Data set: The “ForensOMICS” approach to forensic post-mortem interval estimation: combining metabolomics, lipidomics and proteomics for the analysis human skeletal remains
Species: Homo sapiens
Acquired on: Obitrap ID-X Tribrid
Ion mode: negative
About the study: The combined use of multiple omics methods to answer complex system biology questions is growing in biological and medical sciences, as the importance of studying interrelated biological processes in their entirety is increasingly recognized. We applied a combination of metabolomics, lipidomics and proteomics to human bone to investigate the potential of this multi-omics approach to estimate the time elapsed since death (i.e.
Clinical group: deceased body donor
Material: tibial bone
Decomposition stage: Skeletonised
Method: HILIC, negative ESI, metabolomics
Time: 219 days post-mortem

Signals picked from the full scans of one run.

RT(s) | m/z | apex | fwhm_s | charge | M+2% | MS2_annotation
91 | 446.261 | 3.9e5 | 3 | - | - |
91 | 726.384 | 2.4e5 | 2 | 1 | 27 |
91 | 684.337 | 2.1e5 | 3 | 1 | 20 |
91 | 489.284 | 2.0e5 | 3 | 1 | - |
95 | 384.933 | 4.4e5 | 6 | 1 | - |
96 | 492.107 | 1.7e5 | 6 | 1 | 91 |
98 | 559.344 | 6.5e5 | 5 | 1 | 11 |
98 | 412.121 | 4.8e5 | 5 | 1 | 5 |
98 | 476.960 | 3.9e5 | 3 | 1 | - |
98 | 517.298 | 2.8e5 | 6 | - | - |
98 | 445.258 | 1.7e6 | 5 | 1 | - |
98 | 498.942 | 4.6e5 | 3 | 1 | - |
98 | 526.957 | 2.5e5 | 4 | - | - |
98 | 387.112 | 2.2e5 | 5 | 1 | - |
98 | 726.384 | 2.0e5 | 4 | 1 | - |
98 | 684.337 | 1.9e5 | 4 | 1 | - |
99 | 548.939 | 4.7e5 | 3 | 1 | - |
99 | 489.284 | 2.5e5 | 4 | 1 | - |
99 | 362.968 | 3.0e6 | 4 | 1 | - |
99 | 394.974 | 6.9e5 | 5 | 1 | - |
99 | 407.052 | 4.2e5 | 6 | 1 | 30 | C19H16ClO8-
99 | 745.238 | 3.2e5 | 4 | 1 | - |
99 | 695.242 | 2.5e5 | 4 | 1 | - |
99 | 548.018 | 1.9e5 | 4 | 1 | - |
100 | 412.964 | 5.8e6 | 4 | 1 | 1 |
100 | 368.975 | 2.3e6 | 4 | 1 | - |
100 | 598.015 | 3.6e5 | 3 | 1 | - |
100 | 444.970 | 2.6e5 | 5 | 1 | - |
101 | 407.167 | 5.7e5 | 3 | 1 | - |
101 | 707.147 | 2.6e5 | 4 | 1 | - |
101 | 462.961 | 1.3e6 | 4 | 1 | - |
101 | 418.971 | 2.7e5 | 5 | - | - |
101 | 524.157 | 1.7e5 | 4 | - | - |
101 | 489.265 | 1.7e5 | 2 | - | - |
102 | 401.078 | 4.2e5 | 5 | 1 | 35 | C21H18ClO6-
102 | 551.176 | 3.4e5 | 4 | 1 | - |
102 | 488.181 | 7.0e5 | 5 | 1 | - |
102 | 512.958 | 2.6e5 | 5 | - | - |
103 | 803.068 | 1.7e5 | 5 | 1 | - |
104 | 666.057 | 4.5e6 | 5 | 1 | 12 |
104 | 664.063 | 2.5e5 | 4 | 1 | - |
104 | 519.276 | 1.9e5 | 5 | 1 | - |
107 | 421.278 | 3.5e5 | 11 | - | - |
108 | 446.159 | 2.4e5 | 8 | 1 | - |
109 | 515.129 | 2.6e5 | 6 | - | - |
110 | 379.154 | 8.1e5 | 6 | 1 | 5 |
110 | 384.933 | 3.7e5 | 8 | - | - |
110 | 447.141 | 3.5e5 | 6 | 1 | - |
110 | 365.139 | 3.5e5 | 5 | 1 | - |
110 | 421.224 | 3.5e5 | 7 | - | - |
110 | 588.895 | 2.2e5 | 8 | - | - |
110 | 412.119 | 1.8e5 | 7 | 1 | - |
110 | 532.195 | 2.5e5 | 7 | - | - |
110 | 652.292 | 2.3e5 | 5 | 1 | - |
110 | 564.258 | 1.8e5 | 8 | 1 | - |
110 | 402.109 | 1.7e5 | 6 | 1 | 27 |
111 | 681.242 | 7.8e5 | 6 | 1 | 11 |
111 | 513.017 | 4.0e5 | 6 | 1 | - |
111 | 452.921 | 3.9e5 | 9 | - | - |
111 | 520.908 | 2.9e5 | 8 | 1 | - |
111 | 468.894 | 2.2e5 | 8 | - | - |
111 | 402.091 | 1.9e5 | 10 | - | - |
111 | 400.907 | 1.7e5 | 8 | - | - |
111 | 373.043 | 3.6e5 | 8 | 1 | 16 |
111 | 374.094 | 3.1e5 | 10 | 1 | - |
111 | 536.882 | 2.1e5 | 8 | - | - |
111 | 604.869 | 2.0e5 | 8 | - | - |
112 | 400.094 | 5.9e5 | 12 | 1 | - | C21H19ClNO5-
114 | 373.091 | 1.2e6 | 11 | - | - |
114 | 529.145 | 2.0e5 | 6 | 1 | - |
114 | 597.132 | 1.7e5 | 6 | - | - |
115 | 393.170 | 7.3e5 | 7 | 1 | 4 |
115 | 447.062 | 3.4e5 | 7 | 1 | - |
115 | 395.242 | 2.1e5 | 5 | 1 | - |
116 | 461.157 | 2.7e5 | 8 | - | - |
116 | 1007.647 | 2.3e5 | 6 | 1 | - |
116 | 1128.674 | 2.1e5 | 6 | 1 | 41 |
116 | 824.445 | 1.7e5 | 7 | 1 | - |
116 | 488.206 | 1.7e5 | 6 | 1 | - |
116 | 657.456 | 1.7e5 | 6 | - | - |
116 | 740.433 | 1.7e5 | 6 | 1 | - |
117 | 371.064 | 3.0e5 | 6 | 1 | 25 |
117 | 835.489 | 2.1e5 | 7 | 1 | - |
118 | 848.489 | 1.8e6 | 9 | 1 | 16 |
118 | 865.479 | 6.0e5 | 9 | 1 | 18 |
119 | 838.460 | 4.5e6 | 9 | 1 | 43 |
119 | 834.486 | 3.7e5 | 7 | - | - |
119 | 856.471 | 3.1e5 | 7 | 1 | 42 |
119 | 475.173 | 1.7e5 | 6 | - | - |
119 | 844.515 | 1.8e5 | 9 | - | - |
120 | 489.276 | 1.4e6 | 5 | 1 | 6 |
120 | 800.503 | 4.9e5 | 7 | 1 | 42 |
120 | 962.466 | 4.8e5 | 8 | 1 | 26 |
120 | 792.464 | 2.0e5 | 6 | 1 | 18 |
120 | 868.424 | 1.7e5 | 5 | 1 | 23 |
120 | 754.448 | 4.8e5 | 5 | 1 | - |
120 | 810.531 | 3.8e5 | 8 | - | - |
120 | 407.185 | 3.6e5 | 6 | 1 | - |
120 | 916.528 | 2.2e5 | 6 | 1 | 56 |
120 | 786.486 | 2.0e5 | 9 | 1 | 47 |
121 | 708.442 | 2.8e5 | 5 | 1 | 12 |
121 | 585.096 | 1.8e5 | 5 | 1 | 35 |
121 | 521.081 | 1.8e5 | 6 | 1 | 35 |
122 | 485.188 | 4.9e5 | 5 | 1 | 65 |
122 | 804.477 | 1.8e5 | 6 | 1 | 90 |
123 | 895.501 | 2.7e5 | 5 | - | - |
124 | 797.511 | 3.9e5 | 6 | 1 | 12 |
124 | 734.514 | 1.9e5 | 6 | 1 | - |
125 | 818.492 | 6.1e6 | 6 | 1 | 42 |
125 | 828.521 | 3.9e6 | 5 | 1 | 15 |
125 | 770.492 | 3.3e6 | 6 | 1 | 36 |
125 | 780.521 | 2.4e6 | 6 | 1 | 23 |
125 | 473.281 | 1.1e6 | 5 | 1 | 5 | C28H42O4P-
125 | 845.510 | 8.1e5 | 6 | 1 | 14 |
125 | 942.497 | 7.7e5 | 6 | 1 | 28 |
125 | 896.506 | 3.7e5 | 6 | 1 | 12 |
125 | 511.204 | 2.3e5 | 5 | 1 | 57 |
125 | 615.009 | 1.7e5 | 6 | - | - |
127 | 794.536 | 7.1e6 | 6 | 1 | 12 | C40H72N7O9-
127 | 811.527 | 1.3e6 | 6 | 1 | 12 |
127 | 908.513 | 1.1e6 | 6 | 1 | 22 |
127 | 367.117 | 2.9e5 | 9 | - | - |
127 | 784.508 | 8.4e6 | 6 | 1 | 40 | C39H71ClN7O7-
127 | 489.276 | 1.2e6 | 6 | 1 | - |
127 | 748.530 | 6.3e5 | 6 | 1 | 12 | C39H70N7O7-
127 | 862.523 | 4.6e5 | 6 | 1 | 15 | C41H73N7NaO11-
130 | 737.504 | 2.0e5 | 6 | 1 | - |
131 | 739.520 | 5.4e5 | 6 | 1 | 12 | C39H71N4O9-
133 | 729.491 | 2.5e5 | 6 | 1 | 39 |
133 | 419.049 | 2.5e5 | 8 | - | - |
135 | 513.219 | 1.8e5 | 5 | 1 | 62 |
135 | 894.515 | 8.5e5 | 7 | 1 | - |
135 | 753.535 | 3.3e5 | 5 | 1 | 13 |
136 | 680.438 | 3.2e5 | 6 | 1 | 12 |
137 | 375.086 | 1.9e5 | 6 | 1 | - |
140 | 477.360 | 5.7e5 | 6 | 1 | 4 |
140 | 507.119 | 1.7e5 | 6 | 1 | 26 |
144 | 701.424 | 4.0e5 | 5 | 1 | 11 | C40H61O10-
144 | 655.418 | 2.3e5 | 6 | 1 | - |
144 | 691.395 | 2.3e5 | 6 | 1 | 35 |
144 | 718.414 | 1.7e5 | 5 | 1 | - |
144 | 447.062 | 1.7e5 | 7 | 1 | 23 |
144 | 540.328 | 1.7e5 | 6 | 1 | - | LPC 16:0, C24H50NO7P [M+HCOO]-
149 | 619.186 | 4.5e5 | 5 | 1 | 23 |
150 | 505.209 | 1.7e6 | 6 | 1 | 12 |
150 | 495.180 | 4.3e5 | 5 | 1 | 43 |
150 | 573.196 | 4.0e5 | 5 | 1 | 14 |
150 | 441.193 | 3.7e5 | 6 | 1 | 10 |
150 | 522.199 | 2.8e5 | 6 | 1 | 17 |
150 | 544.220 | 2.1e5 | 5 | 1 | 16 |
151 | 493.067 | 2.3e5 | 9 | 1 | 22 |
153 | 405.266 | 1.8e5 | 9 | 1 | - |
153 | 505.424 | 1.7e5 | 8 | 1 | - |
153 | 416.372 | 1.4e6 | 6 | 1 | 5 |
154 | 503.182 | 3.7e5 | 5 | 1 | 28 |
155 | 605.422 | 2.9e5 | 8 | 1 | - |
156 | 581.138 | 9.6e5 | 5 | 1 | 36 |
157 | 571.109 | 1.8e5 | 5 | 1 | 64 |
157 | 463.341 | 3.9e5 | 7 | 1 | 6 | C28H47O5-
157 | 425.361 | 2.0e5 | 6 | 1 | - | C26H49O4-
157 | 511.308 | 1.8e5 | 9 | 1 | - |
158 | 708.470 | 3.2e5 | 6 | 1 | 11 |
162 | 641.425 | 3.2e5 | 21 | 1 | 18 |
163 | 495.313 | 6.7e5 | 5 | 1 | - | C28H47O5S-
163 | 595.467 | 3.4e5 | 6 | 1 | 13 |
164 | 505.391 | 6.7e5 | 8 | 1 | 4 |
164 | 458.347 | 2.3e5 | 7 | 1 | - |
167 | 667.463 | 4.0e5 | 6 | 1 | 11 |
168 | 475.341 | 9.5e5 | 5 | 1 | 7 | C29H47O5-
168 | 451.319 | 2.5e5 | 8 | 1 | - |
168 | 722.485 | 1.9e5 | 5 | 1 | 19 |
169 | 491.357 | 3.5e6 | 13 | - | - |
169 | 449.310 | 1.8e6 | 14 | - | - |
169 | 355.156 | 1.6e6 | 5 | 1 | 3 |
169 | 465.302 | 1.4e6 | 5 | 1 | 4 |
169 | 367.242 | 8.1e5 | 7 | - | - |
169 | 379.267 | 6.6e5 | 7 | - | - |
169 | 394.261 | 4.6e5 | 9 | 1 | - |
169 | 481.328 | 2.5e5 | 8 | 1 | - |
169 | 575.466 | 1.7e5 | 20 | 1 | - | C36H63O5-
170 | 658.397 | 4.6e5 | 13 | 1 | - |
170 | 369.239 | 3.2e5 | 7 | 1 | 7 |
170 | 493.357 | 2.6e5 | 12 | 1 | - |
170 | 591.387 | 2.4e5 | 5 | 1 | 13 |
170 | 787.624 | 2.0e5 | 5 | 1 | 22 |
170 | 403.286 | 1.7e5 | 9 | - | - |
170 | 419.318 | 3.5e5 | 13 | - | - |
170 | 694.481 | 2.4e5 | 9 | 1 | - |
170 | 544.311 | 2.0e5 | 8 | 1 | - |
171 | 616.350 | 3.2e5 | 11 | - | - |
171 | 368.245 | 1.7e5 | 8 | - | - |
173 | 492.360 | 1.3e6 | 13 | - | - |
173 | 381.172 | 6.7e5 | 6 | 1 | 3 |
173 | 450.313 | 5.4e5 | 16 | - | - |
173 | 383.351 | 5.4e5 | 5 | 1 | - |
173 | 681.478 | 4.5e5 | 5 | 1 | - |
173 | 613.520 | 3.0e5 | 2 | 1 | - |
173 | 453.335 | 2.8e5 | 5 | 1 | - |
173 | 453.393 | 1.8e5 | 8 | 1 | - |
173 | 693.478 | 5.1e5 | 10 | - | - |
